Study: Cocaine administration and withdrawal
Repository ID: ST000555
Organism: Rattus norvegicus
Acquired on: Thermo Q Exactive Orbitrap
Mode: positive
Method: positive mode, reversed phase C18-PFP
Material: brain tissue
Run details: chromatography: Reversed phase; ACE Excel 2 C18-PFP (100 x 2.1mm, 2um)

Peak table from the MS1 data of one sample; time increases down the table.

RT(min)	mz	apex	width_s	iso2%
5.11	267.2	1.1e5	2	-
5.11	520.0	6.9e4	4	-
5.11	302.1	4.6e4	3	-
5.11	254.2	4.5e4	3	-
5.11	525.2	4.3e4	4	-
5.11	545.5	3.8e4	3	-
5.11	503.1	3.5e4	4	-
5.11	569.4	3.2e4	1	-
5.12	196.8	1.4e5	28	-
5.12	570.2	1.1e5	2	15
5.12	325.1	8.8e4	2	-
5.12	426.3	6.2e4	2	-
5.12	538.0	3.5e4	3	-
5.12	546.5	3.2e4	5	-
5.13	388.2	3.5e4	3	-
5.14	230.2	7.3e4	3	-
5.14	268.4	6.3e4	7	-
5.14	417.4	3.7e4	3	-
5.14	449.3	3.6e4	2	-
5.14	244.1	1.3e5	4	-
5.14	251.2	8.5e4	3	-
5.14	277.2	8.3e4	3	-
5.14	259.2	4.8e4	10	-
5.14	276.1	3.7e4	11	-
5.14	616.4	3.5e4	5	-
5.14	556.3	3.1e4	4	-
5.14	252.2	3.1e4	18	-
5.15	243.1	5.7e4	8	-
5.15	265.2	5.0e4	3	-
5.15	242.2	3.9e4	7	-
5.15	328.3	3.3e4	4	-
5.15	321.2	3.2e4	18	-
5.15	557.2	3.0e4	5	-
5.16	225.2	7.5e4	2	-
5.16	353.4	3.5e4	5	-
5.16	236.2	9.0e4	4	-
5.16	383.0	8.3e4	2	-
5.16	344.0	6.4e4	2	-
5.16	428.4	6.0e4	2	-
5.16	322.4	4.9e4	2	-
5.16	327.2	4.3e4	5	-
5.16	377.2	4.2e4	4	-
5.17	647.1	1.4e5	2	-
5.17	669.2	5.9e4	2	-
5.17	598.1	3.7e4	3	-
5.17	382.3	3.3e4	4	-
5.17	317.2	3.1e4	5	-
5.18	213.2	5.0e4	7	-
5.18	375.6	3.5e4	6	-
5.18	640.5	3.3e4	16	-
5.18	413.2	3.1e4	8	-
5.18	297.2	6.9e4	5	-
5.18	343.1	6.6e4	4	-
5.18	320.1	6.4e4	2	-
5.18	466.1	5.4e4	2	-
5.18	574.2	5.2e4	2	-
5.18	298.2	3.5e4	5	-
5.18	144.5	3.2e4	5	-
5.18	344.2	3.1e4	5	-
5.18	529.2	3.1e4	5	-
5.19	294.1	6.7e4	5	-
5.19	296.1	5.2e4	2	-
5.19	626.2	3.4e4	5	-
5.20	642.3	7.7e4	3	30
5.20	280.2	4.3e4	2	-
5.20	611.4	4.2e4	3	-
5.20	642.0	1.0e5	3	22
5.20	105.0	7.0e4	9	-
5.20	613.2	5.4e4	6	-
5.20	341.0	5.4e4	2	-
5.20	431.4	4.2e4	2	-
5.20	610.2	3.2e4	7	-
5.20	373.3	3.1e4	4	-
5.20	618.8	3.1e4	2	-
5.21	456.4	6.7e4	2	-
5.21	249.2	5.4e4	5	-
5.21	534.0	5.3e4	2	-
5.21	440.7	3.3e4	4	-
5.21	429.4	3.3e4	5	-
5.21	193.1	3.1e4	10	-
5.23	423.2	6.9e4	4	-
5.23	365.2	4.9e4	5	-
5.24	319.3	5.6e4	2	-
5.24	281.2	4.0e4	13	-
5.24	506.6	3.2e4	3	-
5.25	329.2	9.0e4	2	-
5.25	461.3	6.6e4	3	-
5.25	794.9	4.5e4	3	-
5.25	882.6	3.1e4	2	-
5.26	335.2	1.3e5	2	-
5.26	289.1	1.0e5	2	-
5.26	445.3	4.0e4	6	-
5.26	462.3	3.5e4	5	-
5.26	91.2	3.5e4	34	-
5.27	149.1	6.7e4	3	-
5.27	420.1	5.5e4	3	-
5.27	646.0	5.1e4	3	-
5.27	392.2	4.6e4	3	-
5.27	425.2	3.8e4	3	-
5.27	219.3	5.2e4	2	-
